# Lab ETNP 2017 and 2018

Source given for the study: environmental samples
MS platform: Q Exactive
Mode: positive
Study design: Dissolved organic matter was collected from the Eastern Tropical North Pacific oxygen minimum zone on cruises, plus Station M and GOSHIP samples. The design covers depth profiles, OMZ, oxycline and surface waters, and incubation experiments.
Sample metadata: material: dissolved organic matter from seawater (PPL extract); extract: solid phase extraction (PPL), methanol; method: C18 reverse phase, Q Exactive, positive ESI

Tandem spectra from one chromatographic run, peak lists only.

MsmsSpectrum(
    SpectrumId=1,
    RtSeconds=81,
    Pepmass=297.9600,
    data={128.9535: 4, 244.9365: 3, 256.9336: 36, 262.9465: 3, 263.1259: 3, 274.9442: 100, 279.9160: 11, 281.1400: 3}
)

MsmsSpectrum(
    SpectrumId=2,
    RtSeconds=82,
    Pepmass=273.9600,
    data={97.0648: 2, 221.1164: 3, 238.9222: 3, 239.1276: 3, 256.1097: 2, 256.1342: 5, 256.9337: 100, 257.1371: 3, 273.9607: 11}
)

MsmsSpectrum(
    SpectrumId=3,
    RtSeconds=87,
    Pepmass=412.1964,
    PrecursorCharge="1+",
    data={313.1431: 28, 331.1536: 51, 349.1640: 33, 359.1490: 57, 371.1022: 26, 371.1495: 46, 377.1125: 28, 377.1606: 100, 395.1314: 27, 395.1737: 84}
)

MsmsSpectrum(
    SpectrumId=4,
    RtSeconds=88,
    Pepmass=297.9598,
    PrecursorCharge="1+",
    data={244.9359: 5, 256.9335: 36, 262.9460: 4, 263.1280: 3, 274.9442: 100, 279.9159: 6, 281.1394: 3}
)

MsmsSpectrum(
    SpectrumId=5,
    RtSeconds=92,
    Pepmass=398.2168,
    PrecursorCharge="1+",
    data={317.1383: 45, 317.1743: 27, 335.1491: 50, 345.1325: 53, 345.1697: 40, 357.1315: 48, 363.1432: 100, 363.1811: 51, 381.1536: 93, 398.2227: 62}
)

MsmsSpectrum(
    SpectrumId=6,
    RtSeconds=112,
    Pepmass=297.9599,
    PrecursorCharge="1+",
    data={164.1069: 8, 186.1127: 6, 235.1323: 6, 239.1390: 5, 244.9362: 5, 256.9335: 37, 263.1275: 5, 264.1233: 7, 274.9442: 100, 281.1406: 7}
)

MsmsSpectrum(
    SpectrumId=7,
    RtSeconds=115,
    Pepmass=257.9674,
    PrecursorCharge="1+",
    data={216.9554: 3, 234.9513: 100, 252.9621: 10, 257.9673: 16}
)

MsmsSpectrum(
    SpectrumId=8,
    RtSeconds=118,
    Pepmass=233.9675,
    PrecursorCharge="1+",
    data={155.0702: 3, 173.0804: 4, 187.8826: 46, 188.1064: 6, 189.0655: 3, 206.0802: 5, 210.8987: 39, 216.1020: 10, 217.1077: 9, 233.9677: 100}
)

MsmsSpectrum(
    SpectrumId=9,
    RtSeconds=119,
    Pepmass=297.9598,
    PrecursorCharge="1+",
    data={217.1224: 3, 235.1332: 3, 244.9364: 6, 256.9334: 37, 262.9462: 5, 263.1273: 7, 264.1229: 3, 274.9440: 100, 281.1093: 3, 281.1406: 9}
)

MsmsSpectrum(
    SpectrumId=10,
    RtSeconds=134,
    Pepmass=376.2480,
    data={204.1741: 3, 234.1487: 10, 316.9001: 12, 326.1746: 3, 334.9106: 23, 339.8825: 3, 352.9215: 13, 358.2048: 10, 359.1511: 3, 376.2497: 100}
)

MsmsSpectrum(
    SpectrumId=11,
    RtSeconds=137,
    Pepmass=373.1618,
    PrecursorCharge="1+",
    data={295.9322: 4, 296.9159: 4, 311.1636: 2, 313.9432: 7, 314.9260: 2, 332.1160: 2, 338.1654: 3, 354.8957: 17, 355.1522: 24, 373.1644: 100}
)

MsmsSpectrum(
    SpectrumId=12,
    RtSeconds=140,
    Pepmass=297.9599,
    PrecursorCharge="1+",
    data={87.0441: 15, 175.0966: 4, 217.1225: 3, 235.1324: 4, 244.9355: 4, 256.9334: 34, 262.9474: 4, 263.1265: 7, 274.9441: 100, 281.1407: 7}
)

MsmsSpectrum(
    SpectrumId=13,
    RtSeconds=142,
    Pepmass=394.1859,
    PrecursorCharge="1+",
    data={295.1330: 14, 313.1436: 30, 331.1545: 38, 334.9111: 20, 341.1378: 23, 352.9215: 17, 359.1485: 100, 359.1866: 17, 377.1586: 71, 394.1885: 58}
)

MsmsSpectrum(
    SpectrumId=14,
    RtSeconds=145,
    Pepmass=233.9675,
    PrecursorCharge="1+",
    data={151.8615: 7, 155.0705: 4, 161.0709: 3, 169.8720: 6, 187.8827: 84, 188.1065: 6, 210.8988: 79, 216.1016: 8, 217.1073: 8, 233.9677: 100}
)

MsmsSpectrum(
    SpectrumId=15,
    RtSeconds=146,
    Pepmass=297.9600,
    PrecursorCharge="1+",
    data={87.0441: 6, 217.1227: 4, 235.1326: 4, 244.9356: 4, 256.9335: 36, 262.9462: 3, 263.1279: 6, 274.9442: 100, 280.1562: 4, 281.1423: 9}
)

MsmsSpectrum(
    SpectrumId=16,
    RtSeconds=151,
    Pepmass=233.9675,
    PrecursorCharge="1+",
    data={151.8615: 7, 161.0712: 4, 169.8720: 7, 173.0811: 4, 187.8827: 100, 188.1065: 5, 210.8988: 92, 216.1019: 9, 217.1087: 8, 233.9677: 94}
)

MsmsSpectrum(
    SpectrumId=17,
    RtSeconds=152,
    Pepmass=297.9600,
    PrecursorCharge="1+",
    data={217.1226: 2, 230.1384: 4, 235.1327: 2, 244.9360: 4, 256.9334: 35, 262.9468: 4, 263.1272: 4, 274.9441: 100, 280.1570: 3, 281.1419: 5}
)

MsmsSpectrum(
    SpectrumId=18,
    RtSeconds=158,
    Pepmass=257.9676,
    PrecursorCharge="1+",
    data={216.9557: 2, 234.9515: 100, 252.9621: 10, 257.9676: 17}
)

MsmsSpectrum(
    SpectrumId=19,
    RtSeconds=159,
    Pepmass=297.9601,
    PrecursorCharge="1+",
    data={235.1324: 2, 244.9362: 3, 256.9336: 36, 262.9467: 3, 263.1276: 4, 274.9443: 100, 279.9157: 2, 280.1583: 3, 281.1440: 7}
)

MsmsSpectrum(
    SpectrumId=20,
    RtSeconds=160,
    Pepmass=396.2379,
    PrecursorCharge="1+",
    data={255.1374: 7, 269.1532: 7, 297.1504: 7, 315.1611: 17, 319.1567: 8, 333.1726: 13, 343.1567: 19, 361.1675: 37, 379.1771: 39, 396.2410: 100}
)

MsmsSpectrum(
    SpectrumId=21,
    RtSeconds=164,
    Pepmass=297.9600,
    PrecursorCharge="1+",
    data={244.9365: 3, 256.9336: 33, 262.9472: 2, 263.1283: 4, 274.9442: 100, 280.1560: 3, 280.1878: 3, 281.1448: 8}
)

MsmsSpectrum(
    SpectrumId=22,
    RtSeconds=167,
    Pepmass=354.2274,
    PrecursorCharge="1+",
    data={180.1383: 8, 273.1498: 7, 291.1591: 7, 295.9185: 6, 301.1451: 6, 312.9469: 7, 319.1545: 15, 335.9450: 10, 337.1669: 14, 354.2296: 100}
)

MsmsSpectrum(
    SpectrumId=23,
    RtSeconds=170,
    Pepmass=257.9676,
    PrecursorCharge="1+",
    data={216.9563: 2, 234.9516: 100, 252.9622: 10, 257.9675: 17}
)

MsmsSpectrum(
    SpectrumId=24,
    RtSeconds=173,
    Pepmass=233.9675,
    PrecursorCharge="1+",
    data={151.8616: 7, 169.8721: 8, 175.0863: 4, 187.8827: 100, 188.1436: 3, 210.8987: 100, 216.1016: 4, 216.1379: 8, 217.1063: 4, 233.9676: 48}
)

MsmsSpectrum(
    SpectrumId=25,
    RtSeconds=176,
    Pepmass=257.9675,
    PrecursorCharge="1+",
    data={216.9558: 3, 234.9514: 100, 252.9621: 9, 257.9674: 19}
)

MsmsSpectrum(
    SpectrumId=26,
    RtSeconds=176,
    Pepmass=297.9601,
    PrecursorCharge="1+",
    data={244.9363: 3, 256.9335: 35, 263.1290: 3, 274.9441: 100, 281.1465: 6}
)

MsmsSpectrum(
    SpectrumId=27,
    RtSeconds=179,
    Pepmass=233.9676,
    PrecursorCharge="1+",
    data={151.8616: 8, 169.8722: 7, 187.8828: 100, 188.1434: 5, 210.8988: 97, 216.1027: 2, 216.1389: 8, 217.1063: 3, 233.9678: 41}
)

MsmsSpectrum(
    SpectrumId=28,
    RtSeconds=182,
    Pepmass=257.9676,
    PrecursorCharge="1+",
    data={216.9555: 2, 234.9515: 100, 252.9622: 10, 257.9675: 17}
)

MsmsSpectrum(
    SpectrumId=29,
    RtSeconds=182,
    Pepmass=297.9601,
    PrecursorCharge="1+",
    data={179.1063: 3, 235.1693: 6, 244.9366: 2, 256.9336: 35, 262.9465: 2, 263.1295: 3, 263.1629: 2, 274.9442: 100, 281.1489: 8, 297.9602: 2}
)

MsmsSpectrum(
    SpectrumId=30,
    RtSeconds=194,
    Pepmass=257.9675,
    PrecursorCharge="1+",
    data={216.9564: 2, 234.9514: 100, 252.9620: 9, 257.9674: 17}
)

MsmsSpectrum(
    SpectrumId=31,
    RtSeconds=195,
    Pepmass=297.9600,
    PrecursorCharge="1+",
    data={136.0619: 4, 256.9335: 39, 263.1297: 2, 274.9442: 100, 281.1446: 6}
)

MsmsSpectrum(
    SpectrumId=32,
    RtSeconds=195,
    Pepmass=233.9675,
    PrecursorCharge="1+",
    data={151.8617: 7, 169.8717: 7, 175.0870: 4, 187.8827: 100, 188.1434: 5, 189.1007: 5, 210.8987: 95, 216.1380: 8, 217.1053: 4, 233.9676: 34}
)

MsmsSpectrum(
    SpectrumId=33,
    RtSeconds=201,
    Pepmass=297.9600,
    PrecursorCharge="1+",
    data={124.0756: 3, 244.9358: 2, 256.9334: 36, 263.1283: 4, 274.9441: 100, 279.9496: 2, 281.1498: 30, 297.9599: 2}
)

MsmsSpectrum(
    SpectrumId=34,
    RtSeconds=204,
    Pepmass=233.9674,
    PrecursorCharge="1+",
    data={151.8616: 7, 169.8720: 7, 175.0867: 2, 187.8827: 100, 188.1431: 4, 210.8986: 92, 216.1014: 6, 216.1381: 7, 217.1057: 3, 233.9675: 30}
)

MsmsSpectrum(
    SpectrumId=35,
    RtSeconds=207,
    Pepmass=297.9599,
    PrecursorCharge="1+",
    data={87.0440: 26, 244.9350: 2, 256.9334: 34, 263.1277: 3, 274.9440: 100, 280.1555: 3, 281.1444: 6, 297.9606: 2}
)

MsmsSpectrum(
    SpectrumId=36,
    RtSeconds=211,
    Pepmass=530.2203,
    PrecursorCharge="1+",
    data={127.0365: 4, 153.0547: 8, 201.0755: 5, 223.0574: 7, 226.1050: 16, 241.0679: 12, 327.1049: 36, 345.1156: 89, 432.1476: 5, 530.2191: 100}
)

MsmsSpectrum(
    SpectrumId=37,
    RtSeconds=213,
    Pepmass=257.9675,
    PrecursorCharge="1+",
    data={216.9561: 2, 234.9514: 100, 252.9620: 10, 257.9674: 17}
)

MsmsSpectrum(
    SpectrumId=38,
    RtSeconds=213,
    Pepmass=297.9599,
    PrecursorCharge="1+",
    data={124.0755: 3, 208.1333: 3, 253.1541: 3, 256.9335: 37, 263.1280: 4, 274.9441: 100, 281.1498: 50, 297.9603: 3}
)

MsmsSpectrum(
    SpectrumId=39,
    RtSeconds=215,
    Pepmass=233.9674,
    data={151.8616: 6, 169.8721: 6, 187.8827: 100, 210.8987: 96, 216.0986: 2, 217.1074: 2, 233.9675: 23}
)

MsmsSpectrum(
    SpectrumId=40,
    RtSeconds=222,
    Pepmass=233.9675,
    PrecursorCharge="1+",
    data={151.8615: 7, 169.8719: 8, 187.8827: 100, 210.8986: 92, 233.9675: 20}
)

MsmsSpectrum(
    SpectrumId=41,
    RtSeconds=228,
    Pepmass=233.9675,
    data={104.1071: 2, 151.8616: 7, 169.8718: 7, 187.8827: 100, 188.1279: 6, 192.8869: 2, 210.8987: 100, 233.9675: 22}
)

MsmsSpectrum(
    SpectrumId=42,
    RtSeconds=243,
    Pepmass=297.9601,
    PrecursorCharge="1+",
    data={117.0546: 5, 161.0960: 6, 203.1062: 3, 217.1224: 3, 256.9336: 35, 257.1360: 6, 263.1273: 6, 274.9442: 100, 281.1378: 15, 297.9601: 3}
)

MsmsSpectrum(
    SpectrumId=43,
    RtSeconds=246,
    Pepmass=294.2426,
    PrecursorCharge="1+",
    data={234.9511: 8, 248.2009: 13, 257.9676: 46, 258.9654: 7, 275.9781: 18, 276.1608: 3, 276.1960: 3, 276.9766: 2, 277.1519: 2, 294.2425: 100}
)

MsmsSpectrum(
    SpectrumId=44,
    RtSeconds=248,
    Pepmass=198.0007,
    data={120.0443: 3, 122.0599: 2, 123.0677: 4, 123.0803: 3, 151.0627: 14, 156.9744: 3, 166.0862: 100, 174.9848: 43, 180.1382: 2, 198.0007: 20}
)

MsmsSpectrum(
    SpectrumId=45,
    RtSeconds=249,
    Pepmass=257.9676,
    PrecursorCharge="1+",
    data={234.9515: 100, 252.9621: 10, 257.9674: 19}
)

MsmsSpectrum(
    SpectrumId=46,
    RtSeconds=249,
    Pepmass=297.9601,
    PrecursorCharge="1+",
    data={179.0702: 3, 207.0653: 6, 217.1225: 2, 256.9337: 36, 263.1277: 7, 274.9443: 100, 279.9497: 2, 281.1380: 16, 297.9607: 3}
)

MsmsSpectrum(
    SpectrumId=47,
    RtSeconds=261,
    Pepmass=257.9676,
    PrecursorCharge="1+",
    data={234.9515: 100, 252.9621: 9, 257.9676: 20}
)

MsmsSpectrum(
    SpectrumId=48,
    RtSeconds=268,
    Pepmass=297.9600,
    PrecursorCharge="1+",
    data={137.0960: 3, 161.0960: 2, 217.1225: 3, 221.1172: 26, 235.1325: 2, 245.1171: 3, 256.9335: 34, 263.1277: 15, 274.9442: 100, 281.1381: 45}
)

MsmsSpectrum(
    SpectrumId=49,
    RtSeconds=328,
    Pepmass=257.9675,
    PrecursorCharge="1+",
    data={234.9516: 100, 252.9622: 10, 257.9676: 20}
)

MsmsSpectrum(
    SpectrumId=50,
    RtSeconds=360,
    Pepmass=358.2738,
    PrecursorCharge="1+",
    data={100.1119: 2, 128.0317: 4, 173.0424: 3, 208.0946: 15, 226.1051: 34, 260.0739: 4, 316.8984: 2, 317.1364: 3, 334.9114: 5, 358.2742: 100}
)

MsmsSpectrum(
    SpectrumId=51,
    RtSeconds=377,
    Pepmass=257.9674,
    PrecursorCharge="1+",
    data={234.9513: 100, 252.9617: 10, 257.9673: 22}
)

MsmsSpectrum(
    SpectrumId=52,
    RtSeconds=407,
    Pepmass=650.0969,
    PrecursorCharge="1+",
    data={537.0819: 44, 555.0927: 26, 560.0955: 4, 579.0450: 4, 597.0500: 100, 615.0615: 29}
)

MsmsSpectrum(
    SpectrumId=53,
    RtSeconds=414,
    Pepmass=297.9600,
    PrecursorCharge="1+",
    data={131.0854: 5, 159.0804: 13, 256.9335: 34, 257.0569: 2, 274.9441: 100, 279.9496: 4, 297.9593: 5}
)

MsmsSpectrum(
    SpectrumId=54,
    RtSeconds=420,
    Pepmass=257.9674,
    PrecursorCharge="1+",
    data={217.0777: 2, 234.9514: 100, 252.9617: 10, 257.9673: 24}
)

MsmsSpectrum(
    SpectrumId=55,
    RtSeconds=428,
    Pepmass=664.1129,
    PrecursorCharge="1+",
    data={89.0595: 3, 335.1663: 4, 514.8250: 3, 533.0895: 8, 551.0989: 41, 569.1097: 34, 574.1142: 4, 593.0478: 3, 611.0659: 100, 629.0777: 22}
)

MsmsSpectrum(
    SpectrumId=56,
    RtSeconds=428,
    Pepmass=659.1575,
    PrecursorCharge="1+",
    data={91.0542: 13, 493.0944: 4, 511.1061: 66, 528.1336: 26, 529.0378: 5, 529.1168: 62, 534.1234: 5, 546.1421: 5, 571.0726: 17, 589.0835: 100}
)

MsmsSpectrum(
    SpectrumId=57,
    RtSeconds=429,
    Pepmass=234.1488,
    data={151.8618: 3, 169.8721: 3, 187.8828: 43, 188.1433: 2, 192.8876: 1, 210.8988: 41, 216.1386: 2, 234.1487: 100}
)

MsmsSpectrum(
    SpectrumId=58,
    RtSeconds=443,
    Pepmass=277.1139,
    data={123.0805: 1, 234.9513: 7, 235.9516: 19, 235.9678: 4, 236.9480: 18, 253.9766: 6, 254.9581: 5, 258.9665: 7, 259.9646: 12, 277.1142: 100}
)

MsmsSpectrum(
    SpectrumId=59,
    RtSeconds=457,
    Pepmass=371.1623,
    data={276.9065: 4, 293.9341: 38, 294.9182: 57, 311.9448: 100, 312.9287: 24, 317.9340: 5, 329.9553: 13, 334.9609: 8, 335.9444: 7, 371.1604: 19}
)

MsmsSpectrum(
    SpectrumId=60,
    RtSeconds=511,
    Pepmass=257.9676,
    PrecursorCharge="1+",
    data={217.0781: 4, 234.9513: 100, 234.9892: 3, 252.9618: 10, 257.9673: 25}
)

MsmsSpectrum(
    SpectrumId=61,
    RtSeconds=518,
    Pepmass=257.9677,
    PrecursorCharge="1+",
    data={113.0597: 2, 163.1479: 3, 180.1746: 2, 217.0777: 4, 226.1802: 10, 234.9513: 100, 252.9615: 10, 257.9673: 25}
)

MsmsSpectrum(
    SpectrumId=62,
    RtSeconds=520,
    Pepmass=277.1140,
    data={123.0805: 2, 234.9518: 5, 235.9515: 12, 235.9678: 4, 236.9480: 14, 253.9768: 6, 254.9579: 4, 258.9661: 4, 259.9648: 10, 277.1142: 100}
)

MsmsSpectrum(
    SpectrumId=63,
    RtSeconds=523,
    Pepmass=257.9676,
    data={121.1011: 4, 147.1168: 5, 187.1480: 7, 217.0777: 4, 223.1692: 14, 226.1802: 13, 234.9513: 100, 241.1797: 8, 252.9615: 9, 257.9674: 24}
)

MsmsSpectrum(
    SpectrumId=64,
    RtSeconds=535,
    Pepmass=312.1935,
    data={100.1121: 8, 123.0802: 5, 271.1160: 4, 276.9083: 4, 293.9342: 100, 294.2418: 16, 294.9182: 81, 294.9547: 3, 295.1561: 3, 312.1930: 45}
)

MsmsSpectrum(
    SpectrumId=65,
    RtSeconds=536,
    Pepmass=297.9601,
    data={256.9336: 33, 274.9442: 100, 279.9490: 5, 297.9601: 6}
)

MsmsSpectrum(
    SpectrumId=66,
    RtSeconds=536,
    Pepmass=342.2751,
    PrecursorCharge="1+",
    data={100.1122: 11, 109.1014: 4, 149.0962: 4, 175.1483: 4, 210.1852: 11, 242.2114: 100, 289.2169: 4, 295.9180: 10, 300.8856: 5, 301.0753: 45}
)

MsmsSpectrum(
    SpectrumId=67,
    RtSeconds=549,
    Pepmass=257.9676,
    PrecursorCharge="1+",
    data={113.0595: 3, 217.0776: 6, 234.9513: 100, 234.9893: 3, 252.9614: 8, 257.9673: 24}
)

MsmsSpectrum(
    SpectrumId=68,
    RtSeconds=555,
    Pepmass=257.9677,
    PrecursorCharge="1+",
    data={111.0807: 2, 113.0598: 4, 217.0778: 8, 223.1698: 3, 234.9512: 100, 234.9895: 3, 235.9519: 3, 241.1431: 2, 252.9613: 10, 257.9673: 25}
)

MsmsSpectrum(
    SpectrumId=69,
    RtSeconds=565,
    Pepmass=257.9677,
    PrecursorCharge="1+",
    data={113.0583: 6, 123.1167: 3, 217.0772: 15, 223.1688: 6, 234.9512: 100, 235.9506: 4, 241.1425: 4, 242.0968: 4, 252.9613: 8, 257.9673: 28}
)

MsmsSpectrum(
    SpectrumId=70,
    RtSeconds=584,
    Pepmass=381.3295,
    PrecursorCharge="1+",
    data={129.0478: 12, 131.0269: 2, 145.0427: 15, 147.0218: 1, 209.0787: 1, 347.2877: 2, 349.2475: 1, 363.3189: 6, 365.2980: 4, 381.3296: 100}
)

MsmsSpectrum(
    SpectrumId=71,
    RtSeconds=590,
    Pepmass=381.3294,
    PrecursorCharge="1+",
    data={113.0165: 1, 129.0478: 12, 131.0271: 2, 145.0427: 15, 147.0220: 1, 209.0779: 1, 347.2870: 2, 363.3188: 6, 365.2985: 3, 381.3295: 100}
)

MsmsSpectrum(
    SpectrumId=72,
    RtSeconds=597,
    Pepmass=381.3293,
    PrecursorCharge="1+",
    data={95.0159: 1, 113.0164: 1, 129.0477: 12, 131.0270: 2, 145.0427: 16, 147.0222: 1, 347.2878: 2, 363.3190: 7, 365.2982: 4, 381.3295: 100}
)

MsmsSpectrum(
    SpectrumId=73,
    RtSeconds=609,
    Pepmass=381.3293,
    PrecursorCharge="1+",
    data={95.0157: 1, 113.0165: 1, 129.0477: 13, 131.0270: 2, 145.0426: 18, 147.0217: 1, 347.2872: 2, 363.3189: 7, 365.2979: 4, 381.3294: 100}
)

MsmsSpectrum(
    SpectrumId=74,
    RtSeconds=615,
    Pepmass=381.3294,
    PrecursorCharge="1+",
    data={95.0159: 1, 113.0164: 1, 129.0477: 12, 131.0271: 2, 145.0427: 17, 147.0220: 1, 347.2878: 2, 363.3192: 7, 365.2982: 4, 381.3296: 100}
)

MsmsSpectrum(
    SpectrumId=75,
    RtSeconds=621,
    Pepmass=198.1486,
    data={91.0542: 4, 98.0963: 11, 101.0596: 14, 121.1011: 16, 122.0963: 11, 123.0803: 100, 141.0908: 15, 180.1370: 4, 181.1221: 26, 198.1468: 51}
)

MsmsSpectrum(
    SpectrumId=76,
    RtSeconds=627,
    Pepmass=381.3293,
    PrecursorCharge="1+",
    data={113.0164: 1, 129.0477: 12, 131.0270: 2, 145.0427: 16, 147.0219: 1, 345.2724: 1, 347.2874: 2, 363.3190: 7, 365.2982: 4, 381.3295: 100}
)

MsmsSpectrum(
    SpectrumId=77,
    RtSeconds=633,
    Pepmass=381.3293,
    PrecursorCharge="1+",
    data={95.0158: 1, 113.0164: 1, 129.0477: 13, 131.0270: 2, 145.0426: 17, 147.0218: 1, 347.2874: 3, 363.3190: 7, 365.2981: 4, 381.3294: 100}
)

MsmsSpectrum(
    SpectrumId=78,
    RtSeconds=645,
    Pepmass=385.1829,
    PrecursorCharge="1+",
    data={121.0625: 9, 123.0415: 47, 137.0573: 25, 181.0835: 13, 183.0630: 12, 197.0784: 15, 237.1095: 12, 255.1204: 29, 324.3259: 100, 385.1848: 37}
)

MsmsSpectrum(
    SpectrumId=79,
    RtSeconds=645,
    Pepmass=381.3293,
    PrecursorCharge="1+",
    data={95.0158: 1, 113.0164: 1, 129.0476: 14, 131.0269: 2, 145.0426: 18, 147.0218: 1, 347.2872: 2, 363.3188: 7, 365.2980: 4, 381.3292: 100}
)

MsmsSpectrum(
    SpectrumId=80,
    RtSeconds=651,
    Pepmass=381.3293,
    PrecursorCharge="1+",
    data={95.0158: 1, 113.0164: 1, 129.0477: 13, 131.0269: 2, 145.0426: 18, 147.0218: 1, 347.2874: 3, 363.3188: 7, 365.2980: 4, 381.3292: 100}
)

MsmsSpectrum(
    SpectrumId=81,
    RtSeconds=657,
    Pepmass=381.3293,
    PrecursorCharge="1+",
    data={95.0157: 1, 113.0163: 1, 129.0476: 14, 131.0269: 2, 145.0425: 18, 147.0217: 1, 347.2870: 2, 363.3187: 7, 365.2979: 4, 381.3290: 100}
)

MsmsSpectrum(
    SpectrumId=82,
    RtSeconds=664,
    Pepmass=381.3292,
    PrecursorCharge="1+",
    data={95.0158: 1, 113.0164: 1, 129.0477: 13, 131.0270: 2, 145.0426: 18, 147.0219: 1, 347.2874: 2, 363.3193: 8, 365.2980: 4, 381.3293: 100}
)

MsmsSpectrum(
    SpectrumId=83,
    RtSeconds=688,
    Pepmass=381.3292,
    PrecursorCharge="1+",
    data={113.0164: 1, 129.0477: 12, 131.0271: 2, 145.0427: 17, 147.0220: 1, 209.0781: 1, 347.2876: 3, 363.3192: 7, 365.2980: 4, 381.3296: 100}
)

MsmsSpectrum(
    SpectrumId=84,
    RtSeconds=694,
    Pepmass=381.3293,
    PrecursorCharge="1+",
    data={113.0164: 1, 129.0477: 12, 131.0270: 2, 145.0426: 17, 147.0219: 1, 209.0784: 1, 347.2875: 2, 363.3190: 7, 365.2980: 4, 381.3295: 100}
)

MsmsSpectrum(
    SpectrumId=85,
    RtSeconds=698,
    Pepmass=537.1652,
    data={91.0574: 6, 149.0448: 5, 167.0553: 14, 281.2949: 29, 282.2790: 100, 299.0616: 29, 299.3053: 18, 300.0620: 33, 345.9770: 6, 416.0378: 5}
)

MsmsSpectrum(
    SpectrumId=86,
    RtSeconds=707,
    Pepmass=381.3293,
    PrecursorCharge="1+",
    data={113.0164: 1, 129.0477: 12, 131.0272: 2, 145.0427: 17, 147.0218: 1, 209.0781: 1, 347.2877: 3, 363.3193: 7, 365.2981: 3, 381.3296: 100}
)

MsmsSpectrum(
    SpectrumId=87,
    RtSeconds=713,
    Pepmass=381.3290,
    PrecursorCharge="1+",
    data={113.0165: 1, 129.0477: 12, 131.0271: 2, 145.0427: 17, 147.0221: 1, 340.3588: 1, 347.2872: 2, 363.3191: 7, 365.2977: 3, 381.3295: 100}
)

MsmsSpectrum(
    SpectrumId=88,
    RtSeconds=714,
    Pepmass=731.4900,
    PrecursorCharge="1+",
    data={123.0802: 3, 327.0768: 14, 383.1400: 34, 439.2030: 57, 495.2655: 100, 515.3836: 22, 516.3873: 5, 551.3278: 42, 607.3915: 50, 663.4535: 38}
)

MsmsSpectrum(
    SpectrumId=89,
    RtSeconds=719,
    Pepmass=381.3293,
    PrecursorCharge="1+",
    data={113.0164: 1, 129.0477: 12, 131.0269: 2, 145.0427: 16, 147.0222: 1, 209.0786: 1, 347.2870: 3, 363.3189: 7, 365.2984: 3, 381.3295: 100}
)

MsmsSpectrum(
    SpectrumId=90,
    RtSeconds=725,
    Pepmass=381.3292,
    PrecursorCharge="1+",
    data={95.0157: 1, 113.0166: 1, 129.0477: 11, 131.0270: 2, 145.0426: 15, 147.0218: 1, 347.2878: 2, 363.3193: 7, 365.2979: 3, 381.3295: 100}
)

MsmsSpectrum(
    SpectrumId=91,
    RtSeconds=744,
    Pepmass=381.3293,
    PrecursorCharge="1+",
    data={113.0164: 1, 129.0477: 12, 131.0270: 2, 145.0426: 17, 147.0220: 1, 209.0786: 1, 347.2867: 2, 363.3192: 7, 365.2982: 4, 381.3295: 100}
)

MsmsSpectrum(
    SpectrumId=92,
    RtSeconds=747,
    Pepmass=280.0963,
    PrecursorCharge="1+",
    data={122.0962: 1, 123.0803: 6, 164.1069: 1, 202.0490: 1, 219.0569: 9, 220.0603: 17, 239.0589: 1, 244.1696: 2, 280.0967: 100}
)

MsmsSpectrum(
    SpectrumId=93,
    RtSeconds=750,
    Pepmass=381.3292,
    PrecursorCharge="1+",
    data={95.0159: 1, 113.0163: 1, 129.0477: 12, 131.0269: 2, 145.0427: 16, 147.0217: 1, 347.2868: 2, 363.3191: 8, 365.2980: 3, 381.3295: 100}
)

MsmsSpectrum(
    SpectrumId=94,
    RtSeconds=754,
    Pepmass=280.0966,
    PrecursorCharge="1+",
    data={122.0964: 1, 123.0804: 5, 202.0502: 1, 219.0571: 8, 220.0605: 16, 239.0597: 1, 244.1695: 2, 280.0969: 100}
)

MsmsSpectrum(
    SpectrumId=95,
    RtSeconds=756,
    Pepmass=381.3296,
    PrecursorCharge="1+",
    data={113.0165: 1, 129.0479: 13, 131.0272: 2, 145.0429: 16, 147.0220: 1, 209.0789: 1, 347.2877: 2, 363.3195: 7, 365.2984: 3, 381.3299: 100}
)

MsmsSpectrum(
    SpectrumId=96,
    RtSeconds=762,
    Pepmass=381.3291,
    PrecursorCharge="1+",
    data={113.0164: 1, 129.0477: 12, 131.0270: 2, 145.0427: 17, 147.0224: 1, 209.0785: 1, 347.2875: 2, 363.3190: 6, 365.2983: 4, 381.3295: 100}
)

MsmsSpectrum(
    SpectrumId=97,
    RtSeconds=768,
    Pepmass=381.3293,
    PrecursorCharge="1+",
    data={113.0162: 1, 129.0477: 13, 131.0271: 3, 145.0427: 18, 147.0217: 1, 209.0783: 1, 347.2867: 2, 363.3191: 7, 365.2981: 4, 381.3295: 100}
)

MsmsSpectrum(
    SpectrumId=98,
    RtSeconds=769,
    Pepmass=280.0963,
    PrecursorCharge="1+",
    data={122.0963: 1, 123.0803: 5, 201.0467: 1, 202.0487: 1, 219.0569: 8, 220.0603: 16, 239.0590: 1, 244.1692: 1, 262.1790: 1, 280.0966: 100}
)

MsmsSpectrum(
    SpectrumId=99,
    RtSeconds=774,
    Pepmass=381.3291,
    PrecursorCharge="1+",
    data={113.0162: 1, 129.0477: 13, 131.0270: 2, 145.0426: 17, 147.0215: 1, 209.0780: 1, 347.2866: 2, 363.3193: 6, 365.2979: 3, 381.3294: 100}
)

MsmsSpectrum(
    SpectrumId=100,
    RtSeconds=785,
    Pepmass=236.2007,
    data={153.8597: 9, 171.8700: 8, 189.8808: 100, 194.8856: 3, 212.8968: 98, 236.2005: 53}
)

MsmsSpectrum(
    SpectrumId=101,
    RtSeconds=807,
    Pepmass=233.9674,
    data={151.8615: 7, 169.8720: 8, 187.8827: 100, 210.8987: 95, 217.1069: 3, 233.9676: 66}
)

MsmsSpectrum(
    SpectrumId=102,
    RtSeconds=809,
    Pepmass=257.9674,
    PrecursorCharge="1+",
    data={216.9557: 3, 234.9515: 100, 252.9621: 10, 257.9674: 17}
)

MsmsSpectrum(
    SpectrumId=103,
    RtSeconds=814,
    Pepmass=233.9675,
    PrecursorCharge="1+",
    data={151.8619: 3, 155.0702: 3, 169.8723: 4, 173.0803: 2, 187.8829: 50, 193.0836: 2, 210.8988: 46, 216.9538: 1, 217.1074: 7, 233.9678: 100}
)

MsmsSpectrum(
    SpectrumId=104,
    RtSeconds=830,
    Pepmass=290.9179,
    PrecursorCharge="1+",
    data={128.9527: 5, 144.9276: 40, 179.8874: 5, 184.9207: 7, 244.9158: 5, 244.9463: 5, 246.9429: 6, 272.9076: 12, 272.9420: 12, 290.9180: 100}
)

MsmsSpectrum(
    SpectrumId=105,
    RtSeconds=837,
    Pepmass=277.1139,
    data={234.9518: 4, 235.9513: 10, 235.9679: 3, 236.9481: 13, 253.9740: 4, 254.9581: 3, 258.9305: 6, 258.9678: 4, 259.9648: 8, 277.1141: 100}
)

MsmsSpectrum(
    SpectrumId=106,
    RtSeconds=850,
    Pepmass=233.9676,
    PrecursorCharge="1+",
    data={155.0697: 2, 169.8723: 1, 173.0810: 3, 187.8828: 8, 193.0835: 2, 199.0973: 1, 210.8991: 7, 216.9539: 3, 217.1066: 6, 233.9677: 100}
)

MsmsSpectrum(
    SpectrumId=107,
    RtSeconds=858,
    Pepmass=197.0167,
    data={128.9535: 8, 155.9901: 9, 156.9743: 4, 174.0009: 100, 174.9849: 63, 178.9563: 2, 192.0113: 7}
)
